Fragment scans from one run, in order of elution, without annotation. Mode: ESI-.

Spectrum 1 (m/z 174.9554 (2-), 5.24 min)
- major: 146.9603
- minor: 116.9275; 118.9652; 174.9554

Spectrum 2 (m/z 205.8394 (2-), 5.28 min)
- major: 125.8722
- minor: 85.9287; 101.9239; 157.8624; 160.8413; 161.8491; 205.8390

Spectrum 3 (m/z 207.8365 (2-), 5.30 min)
- major: 87.9242; 103.9191; 125.8722; 127.8692; 163.8462; 179.9360
- minor: 88.9322; 101.9396; 104.9269; 105.9347; 106.9426; 118.9425; 123.9454; 145.9296; 157.8619; 159.8594; 162.8383; 207.8356

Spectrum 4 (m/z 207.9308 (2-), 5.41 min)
- major: 87.9241; 103.9191
- minor: 88.9322; 101.9402; 104.9271; 105.9349; 106.9426; 123.9449; 145.9296; 179.9349

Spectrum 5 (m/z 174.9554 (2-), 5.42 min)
- major: 146.9603
- minor: 116.9275; 118.9651; 174.9556

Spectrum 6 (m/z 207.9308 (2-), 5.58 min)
- major: 87.9241; 103.9191
- minor: 88.9319; 104.9265; 105.9345; 106.9425; 118.9429; 123.9452; 145.9297; 179.9353

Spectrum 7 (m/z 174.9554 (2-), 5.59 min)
- major: 146.9602
- minor: 116.9275; 118.9652; 174.9555

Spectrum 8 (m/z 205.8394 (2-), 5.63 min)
- major: 125.8721; 161.8492
- minor: 85.9286; 157.8623; 160.8416

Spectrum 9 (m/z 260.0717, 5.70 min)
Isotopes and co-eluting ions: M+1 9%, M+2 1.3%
- major: 61.9871
- minor: 196.0672

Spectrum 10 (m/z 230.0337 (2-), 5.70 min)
- major: 194.0566
- minor: 132.8667; 133.6104; 151.0501; 152.0452

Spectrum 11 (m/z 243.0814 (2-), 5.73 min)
- major: 197.0752
- minor: 99.2374; 110.7472; 115.2838; 132.0146; 188.7918

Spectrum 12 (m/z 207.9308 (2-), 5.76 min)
- major: 87.9241; 103.9191
- minor: 88.9320; 104.9270; 105.9347; 106.9426; 118.9428; 123.9453; 145.9301; 179.9360

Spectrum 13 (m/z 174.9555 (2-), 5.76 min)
- major: 146.9603
- minor: 116.9276; 118.9652; 174.9554

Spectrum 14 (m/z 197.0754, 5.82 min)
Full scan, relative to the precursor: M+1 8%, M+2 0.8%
- major: 197.0754
- minor: 122.0236; 137.0346; 150.0191; 150.0741; 153.0518; 153.0634; 154.0693; 178.0249; 178.0581; 179.0650

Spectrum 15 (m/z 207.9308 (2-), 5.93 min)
- major: 87.9241; 103.9191
- minor: 88.9317; 104.9266; 105.9342; 106.9423; 118.9419; 123.9451; 137.0343; 145.9300; 179.9355

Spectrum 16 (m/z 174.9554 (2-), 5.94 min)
- major: 146.9603
- minor: 118.9653; 174.9554

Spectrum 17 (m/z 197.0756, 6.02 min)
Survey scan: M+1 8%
- major: 162.8387; 197.0756
- minor: 108.9346; 120.0244; 153.0519; 154.0694; 156.0983; 160.8416

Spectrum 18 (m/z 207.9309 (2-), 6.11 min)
- major: 87.9242; 103.9191
- minor: 88.9319; 104.9270; 105.9346; 106.9426; 118.9424; 123.9454; 145.9294; 179.9357

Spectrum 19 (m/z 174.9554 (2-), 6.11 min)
- major: 146.9601
- minor: 118.9651; 174.9553

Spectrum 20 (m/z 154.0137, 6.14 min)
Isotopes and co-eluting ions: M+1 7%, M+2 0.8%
- major: 154.0137
- minor: 63.9606; 87.9173; 102.9005; 123.0078; 123.1418; 124.0155

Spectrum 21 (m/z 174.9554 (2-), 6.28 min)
- major: 146.9602
- minor: 118.9652; 174.9554

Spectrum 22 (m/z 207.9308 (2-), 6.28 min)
- major: 87.9241; 103.9191
- minor: 88.9320; 101.9394; 104.9268; 105.9348; 106.9426; 118.9426; 123.9450; 145.9302; 179.9354

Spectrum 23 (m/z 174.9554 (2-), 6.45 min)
- major: 146.9602
- minor: 118.9652; 174.9556

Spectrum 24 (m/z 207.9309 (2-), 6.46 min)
- major: 87.9242; 103.9192
- minor: 88.9318; 104.9265; 105.9346; 106.9424; 118.9425; 123.9452; 145.9291; 179.9355

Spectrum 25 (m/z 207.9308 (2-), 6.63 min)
- major: 87.9242; 103.9191; 179.9356
- minor: 88.9317; 101.9395; 104.9268; 105.9345; 106.9423; 118.9426; 123.9451

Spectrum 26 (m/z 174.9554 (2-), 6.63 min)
- major: 146.9603
- minor: 118.9653; 174.9555

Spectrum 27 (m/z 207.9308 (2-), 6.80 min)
- major: 87.9241; 103.9191
- minor: 88.9319; 101.9397; 104.9272; 105.9346; 106.9426; 118.9424; 123.9449; 179.9353

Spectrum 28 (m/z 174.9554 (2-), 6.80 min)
- major: 146.9603
- minor: 118.9652; 174.9555

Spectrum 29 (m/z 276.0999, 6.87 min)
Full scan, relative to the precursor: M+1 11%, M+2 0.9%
- major: 61.9872

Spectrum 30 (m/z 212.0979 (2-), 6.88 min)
- major: 137.0346; 169.0913; 212.0975
- minor: 122.0239; 138.0409; 152.0456; 153.0517; 168.0851; 170.0973; 178.0251

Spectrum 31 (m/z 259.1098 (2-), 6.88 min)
- major: 213.1036
- minor: 55.8323; 62.3057; 64.5490; 67.2919; 75.0292; 83.8868; 87.9403; 117.6563; 128.8535; 137.0349; 198.7917

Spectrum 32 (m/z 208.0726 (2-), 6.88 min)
- major: 137.0347; 165.0661; 208.0723
- minor: 107.0368; 122.0237; 152.0457; 161.0711; 190.0611

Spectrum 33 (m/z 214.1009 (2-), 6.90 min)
- major: 137.0347; 138.0385; 154.0558; 170.0955; 171.1012
- minor: 123.0270; 139.0448; 153.0514; 167.1061; 169.0914; 195.0901; 196.0960

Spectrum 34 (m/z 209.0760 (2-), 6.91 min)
- major: 138.0384; 166.0697; 209.0756
- minor: 137.0345; 152.0455; 153.0498; 162.0745; 165.0657; 191.0645

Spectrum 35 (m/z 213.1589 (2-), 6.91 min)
- major: 137.0347; 153.0517; 170.0977
- minor: 107.0361; 122.0241; 138.0408; 169.0914; 195.0931

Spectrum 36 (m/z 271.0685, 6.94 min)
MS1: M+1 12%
- major: 61.9872
- minor: 207.0645

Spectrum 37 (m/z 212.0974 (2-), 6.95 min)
- major: 137.0347; 169.0918; 212.0974
- minor: 58.1857; 58.8856; 65.0143; 65.2951; 98.1300; 98.4265; 112.3015; 112.5080; 120.8493; 152.0459; 153.0516; 168.0849; 170.0973; 188.3865

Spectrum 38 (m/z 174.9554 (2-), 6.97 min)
- major: 146.9602
- minor: 118.9652; 174.9556

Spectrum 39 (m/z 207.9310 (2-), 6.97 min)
- major: 137.0347; 152.0457; 165.0662
- minor: 122.0235; 190.0617

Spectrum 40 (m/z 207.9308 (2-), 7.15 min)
- major: 87.9241; 103.9191; 179.9358
- minor: 88.9318; 101.9397; 104.9266; 105.9344; 106.9425; 118.9423; 123.9454; 137.0347; 145.9295; 165.0658

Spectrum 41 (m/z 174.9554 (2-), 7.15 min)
- major: 146.9602
- minor: 118.9652; 174.9553

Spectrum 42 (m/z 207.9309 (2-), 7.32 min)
- major: 87.9242; 103.9191
- minor: 88.9321; 104.9267; 105.9347; 106.9425; 118.9427; 123.9453; 137.0350; 145.9296; 179.9360

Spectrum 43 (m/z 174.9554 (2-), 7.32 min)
- major: 146.9603
- minor: 118.9652; 174.9554

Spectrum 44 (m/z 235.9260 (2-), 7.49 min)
- major: 87.9241; 88.9320; 101.9396; 102.9476; 103.9191; 145.9297; 146.9377
- minor: 58.9575; 90.9475; 105.9341; 106.9422; 164.9300; 190.9277; 220.2548

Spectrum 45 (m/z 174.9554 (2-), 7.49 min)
- major: 146.9602
- minor: 118.9651; 174.9554

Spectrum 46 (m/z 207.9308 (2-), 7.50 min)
- major: 87.9241; 103.9191
- minor: 83.4444; 88.9317; 104.9269; 105.9346; 106.9426; 118.9423; 123.9453; 145.9294; 179.9356

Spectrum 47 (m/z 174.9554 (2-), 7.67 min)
- major: 146.9602
- minor: 118.9652; 174.9554

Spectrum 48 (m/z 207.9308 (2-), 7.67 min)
- major: 87.9241; 103.9190
- minor: 88.9318; 104.9270; 105.9346; 106.9424; 118.9422; 123.9453; 137.0349; 145.9301; 179.9358

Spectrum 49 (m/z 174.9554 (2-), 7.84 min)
- major: 146.9602
- minor: 118.9652; 174.9554

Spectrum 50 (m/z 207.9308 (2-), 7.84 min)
- major: 87.9241; 103.9191
- minor: 88.9319; 104.9265; 105.9343; 106.9426; 118.9431; 123.9453; 145.9296; 179.9357

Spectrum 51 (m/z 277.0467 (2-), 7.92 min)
- major: 138.0187
- minor: 108.0202; 192.9888

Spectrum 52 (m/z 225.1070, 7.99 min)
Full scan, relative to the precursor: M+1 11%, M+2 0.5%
- major: 137.0346; 225.1069
- minor: 107.0365; 152.0453; 182.1008

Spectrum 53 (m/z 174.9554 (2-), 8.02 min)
- major: 146.9602
- minor: 118.9651; 174.9555

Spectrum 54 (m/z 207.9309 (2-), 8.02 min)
- major: 87.9241; 103.9191
- minor: 88.9318; 104.9267; 105.9346; 106.9424; 118.9424; 123.9453; 145.9296; 179.9358

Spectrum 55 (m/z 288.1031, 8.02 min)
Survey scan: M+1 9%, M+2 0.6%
- major: 61.9871

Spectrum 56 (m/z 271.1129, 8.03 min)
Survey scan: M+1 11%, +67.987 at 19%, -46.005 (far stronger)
- major: 225.1068
- minor: 56.0284; 137.0343; 152.8986; 167.0373; 225.0837

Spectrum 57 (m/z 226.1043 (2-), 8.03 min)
- major: 137.0346; 138.0384; 183.1043
- minor: 108.0400; 152.0454; 153.0485; 153.0611; 182.1009; 208.0995

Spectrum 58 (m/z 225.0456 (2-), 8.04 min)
- major: 137.0346; 182.1009
- minor: 107.0362; 152.0456

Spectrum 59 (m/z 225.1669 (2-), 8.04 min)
- major: 137.0346
- minor: 107.0365; 152.0453; 182.1008

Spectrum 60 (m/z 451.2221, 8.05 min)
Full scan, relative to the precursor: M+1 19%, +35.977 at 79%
- major: 225.1067
- minor: 56.4722; 70.8301; 74.6478; 93.6569; 137.0348; 150.1478; 304.5178

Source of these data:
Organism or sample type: Homo sapiens
Acquired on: Thermo Q Exactive HF hybrid Orbitrap
Clinical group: no peanut allergy
Material: stool
Time: infancy
Method: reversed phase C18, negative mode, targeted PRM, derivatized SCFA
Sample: treatment: control_infant; chromatography: Reversed phase; Acquity BEH C18 (150 x 2mm, 1.7um)
Title: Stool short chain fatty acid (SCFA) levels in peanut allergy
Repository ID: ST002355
